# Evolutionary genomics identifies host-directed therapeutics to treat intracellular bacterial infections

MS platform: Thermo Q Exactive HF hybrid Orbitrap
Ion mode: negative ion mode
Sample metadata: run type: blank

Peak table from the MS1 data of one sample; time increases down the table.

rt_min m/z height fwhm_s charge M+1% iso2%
5.90 394.2627 1.1e6 10 - - -
5.90 487.3793 8.1e5 4 1 29 -
5.90 507.3751 3.2e5 5 - - -
5.91 481.4262 2.5e6 4 1 32 -
5.91 830.5929 1.6e6 4 1 57 -
5.91 265.1478 1.6e6 5 1 17 -
5.91 367.2438 1.3e6 5 1 22 34
5.91 667.5163 7.8e5 4 1 40 -
5.91 331.2671 6.4e5 4 1 22 -
5.91 543.4417 6.2e5 2 1 42 -
5.91 419.3197 5.5e5 4 1 25 -
5.91 740.5247 4.9e5 2 1 47 -
5.91 309.1738 4.0e5 6 - - -
5.91 555.4418 3.5e5 4 1 55 -
5.91 777.5927 3.1e5 4 1 52 -
5.92 377.2727 6.8e6 4 1 21 4
5.92 844.6082 3.3e6 4 1 46 13
5.92 615.5395 2.1e6 3 1 52 12
5.92 311.1685 1.8e6 4 1 20 -
5.92 325.1841 1.7e6 4 1 24 -
5.92 339.1996 1.1e6 4 1 21 -
5.92 673.4818 1.1e6 4 1 45 -
5.92 766.5404 1.0e6 4 1 48 18
5.92 736.5741 8.8e5 3 - - -
5.92 788.5456 6.6e5 4 1 53 33
5.92 748.5296 6.4e5 4 1 52 -
5.92 492.3621 6.2e5 5 1 26 -
5.92 297.1526 6.2e5 4 1 28 -
5.92 701.5122 6.1e5 4 1 39 -
5.92 710.5576 4.9e5 3 1 35 -
5.92 241.2170 3.6e5 4 - - -
5.93 391.2885 1.8e7 4 1 25 3
5.93 283.2640 8.4e6 4 1 19 2
5.93 463.3282 1.6e6 5 1 33 10
5.93 367.3579 1.1e6 4 1 33 -
5.93 587.5082 1.0e6 3 1 39 -
5.93 713.6489 1.0e6 4 1 47 24
5.93 433.3351 6.1e5 4 1 27 -
5.93 666.5101 4.7e5 4 - - -
5.93 529.4626 3.7e5 3 1 45 -
